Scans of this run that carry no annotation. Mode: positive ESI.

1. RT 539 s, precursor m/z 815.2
771.5	1000
568.8	392
739.0	320
815.2	214
777.1	204
797.3	174
444.6	46

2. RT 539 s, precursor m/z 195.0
153.9	1000
134.9	156
176.9	124
132.9	98
88.9	84
166.1	77
195.0	74
153.0	70
138.0	49
151.0	34
159.0	27
57.8	21
174.0	21
107.1	21

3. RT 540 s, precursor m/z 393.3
393.3	1000
281.0	502
149.0	458
375.1	451
151.1	370
150.1	352
166.9	204
325.2	190
169.0	135
355.1	127
262.2	121
280.1	105
349.3	100
318.2	96
282.1	95
261.3	93
247.3	90
347.4	77

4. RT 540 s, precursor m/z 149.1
73.0	1000
131.0	779
117.0	661
149.1	652
128.5	314
103.1	293
127.9	260
106.9	130
92.9	109
108.0	89
59.0	79
106.1	72
89.1	64
118.8	62
121.0	51
137.2	45
105.3	29
131.6	26

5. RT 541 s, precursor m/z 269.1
251.0	1000
269.1	238
223.0	174
169.0	142
155.0	117
233.2	96
195.0	93
227.9	93
237.5	72
241.1	61
212.2	50
159.2	40
173.0	36
225.9	33
197.2	32
135.3	32
165.0	31
252.3	30

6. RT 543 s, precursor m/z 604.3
569.1	1000
586.9	659
407.2	406
568.6	397
558.0	316
214.4	235
499.6	234
586.2	230
550.0	221
288.9	200
424.8	132
501.0	110
380.6	101
439.1	98
343.1	87
398.9	84
529.4	80
551.3	75

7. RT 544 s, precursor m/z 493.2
247.0	1000
229.2	223
440.2	143
439.2	29
430.9	27
244.8	26

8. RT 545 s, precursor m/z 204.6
186.9	1000
163.1	225
204.2	191
162.1	149
158.9	140
195.2	138
186.1	112
134.3	110
188.0	69
177.2	66
144.3	61
118.1	56
86.0	53
126.0	50
183.5	42
173.9	40
80.7	39
179.8	39

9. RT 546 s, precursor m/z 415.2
133.0	1000
177.0	704
327.3	452
371.1	435
221.0	432
265.0	234
309.1	221
283.3	141
397.1	118
353.2	110
239.1	100
175.1	52
223.1	43
131.0	31
302.9	28
406.4	25
301.0	23
369.0	23

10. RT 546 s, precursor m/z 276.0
234.8	1000
254.0	828
228.3	240
230.0	238
258.2	234
232.0	229
231.2	193
213.2	176
259.1	162
252.1	159
197.2	122
256.9	90
188.2	87
257.6	85
248.1	60
254.7	59
234.0	58
242.3	54

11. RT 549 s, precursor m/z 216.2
175.0	1000
199.1	818
171.2	717
198.1	687
216.1	609
169.8	206
193.1	182
204.5	177
194.8	155
174.0	128
173.1	110
110.0	104
201.5	100
84.0	88
158.0	79
197.6	71
181.0	66
157.1	58

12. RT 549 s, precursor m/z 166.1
149.1	1000
166.0	733
124.9	363
148.2	352
120.0	315
124.1	287
138.2	132
151.3	76
110.2	60
84.0	58
123.2	48
81.0	41
131.0	33
107.1	28
120.9	20

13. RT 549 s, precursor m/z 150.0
129.4	1000
138.2	404
105.9	138
150.0	83
131.9	61
121.9	53
132.9	25

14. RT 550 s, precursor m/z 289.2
247.9	1000
271.2	521
243.1	393
289.3	284
244.2	174
272.1	173
253.1	119
226.9	107
265.6	80
217.0	76
133.1	73
107.0	62
201.4	49
230.2	45
220.8	41
145.0	37
234.9	36
246.1	28

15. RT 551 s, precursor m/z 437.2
391.0	1000
392.0	616
437.2	319
429.0	46
401.0	43
419.0	43
390.1	28
388.1	20
418.4	20

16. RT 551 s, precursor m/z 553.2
535.3	1000
295.1	151
518.4	108
467.3	103
517.1	87
325.1	78
360.5	78
447.8	73
297.4	72
508.2	71
257.2	71
229.0	65
309.3	53
337.0	47
355.0	42
201.3	41
419.9	30
381.4	25

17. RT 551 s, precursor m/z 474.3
429.1	1000
456.0	220
332.3	132
411.1	118
428.0	105
426.5	101
457.4	89
195.2	85
403.9	80
456.9	73
454.5	64
279.1	60
408.4	57
435.3	54
235.3	51
171.1	49
327.3	49
417.1	47

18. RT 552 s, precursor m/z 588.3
535.2	1000
553.0	915
391.1	353
570.2	232
552.3	112
373.1	105
401.1	76
506.2	65
479.7	55
383.3	54
229.0	45
541.6	43
551.6	40
310.2	30
545.8	28
559.5	27
281.4	26
191.0	25

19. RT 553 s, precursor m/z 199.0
199.2	1000
83.0	636
96.9	564
157.9	518
106.9	319
68.9	298
95.0	296
121.0	291
100.0	276
81.0	271
110.9	243
92.9	235
114.0	229
128.0	188
78.9	148
181.0	142
71.9	120
163.1	119

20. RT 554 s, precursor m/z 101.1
59.8	1000
58.9	462
83.0	306
54.9	77
79.9	70
74.1	34
101.0	26
72.7	22

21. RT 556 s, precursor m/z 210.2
193.0	1000
168.9	180
189.5	165
192.2	83
198.5	51
194.0	45
154.0	44
210.2	29

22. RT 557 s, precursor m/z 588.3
553.6	1000
554.2	732
392.1	722
571.1	701
536.2	693
391.5	439
374.5	412
507.1	221
475.9	174
405.8	146
491.1	141
458.2	138
543.2	124
248.2	90
552.8	85
439.5	81
309.4	78
456.4	73

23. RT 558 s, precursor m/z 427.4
269.1	1000
128.9	392
287.2	295
409.0	160
268.3	131
385.7	106
301.3	106
302.1	76
391.9	72
312.7	71
353.3	70
410.2	67
251.3	66
315.1	62
314.4	60
263.3	58
141.0	56
286.6	56

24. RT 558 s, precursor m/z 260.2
201.0	1000
84.9	435
242.0	196
219.1	146
260.2	143
243.0	127
214.5	107
225.1	95
207.1	69
245.0	53
216.2	46
197.2	41
215.2	41
98.9	39
218.2	38
230.3	26
178.2	22
213.7	21

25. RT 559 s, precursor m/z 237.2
219.0	1000
103.0	913
160.9	782
179.1	446
117.0	348
191.2	335
196.0	258
121.0	232
195.1	199
237.3	169
177.0	162
192.2	146
135.3	102
125.1	86
216.9	81
175.0	74
101.1	73
209.8	70

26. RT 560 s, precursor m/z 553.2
547.0	1000
536.2	951
479.6	552
371.5	269
352.8	259
536.8	240
415.8	234
439.5	188
496.0	149
467.3	146
440.3	111
296.8	107
184.0	105
483.0	89
276.9	79
530.3	73
319.0	70
373.2	70

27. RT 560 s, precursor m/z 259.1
259.1	1000
217.9	803
213.0	271
250.3	168
240.5	126
217.1	123
241.2	108
235.0	97
185.0	95
242.2	93
187.2	80
165.1	68
214.3	56
249.5	47
228.7	45
256.8	45
147.2	44
221.0	43

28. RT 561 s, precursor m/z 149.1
148.9	1000
131.0	314
128.0	288
72.9	221
140.0	206
121.0	167
128.6	135
105.9	106
131.8	105
107.1	75
119.5	69
93.0	67
59.0	61
145.6	45
87.2	40
97.0	22
138.9	20
80.8	19

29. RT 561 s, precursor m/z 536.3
483.2	1000
518.2	342
397.1	110
219.0	106
395.0	86
500.4	62
221.1	62
519.2	53
289.1	50
298.5	48
308.9	46
231.1	44
377.1	39
307.2	33
245.1	30
351.6	30
428.5	27
357.5	25

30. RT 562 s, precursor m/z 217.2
175.8	1000
199.2	686
127.1	539
172.0	449
173.1	439
155.1	385
175.0	354
217.2	352
171.0	346
200.2	317
111.0	274
198.6	234
142.1	179
73.0	148
165.0	132
145.0	128
205.5	119
67.0	115

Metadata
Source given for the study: sea water
Instrument: TSQ Vantage (Thermo Scientific)
Setting: coastal bay, surface water
Method: reverse phase LC, TSQ Vantage SRM, ESI
Material: surface seawater
Study: MetaboLights MTBLS293 - GNPS Metabolites from surface seawater collected in Narragansett Bay
Tags: sea water
MassIVE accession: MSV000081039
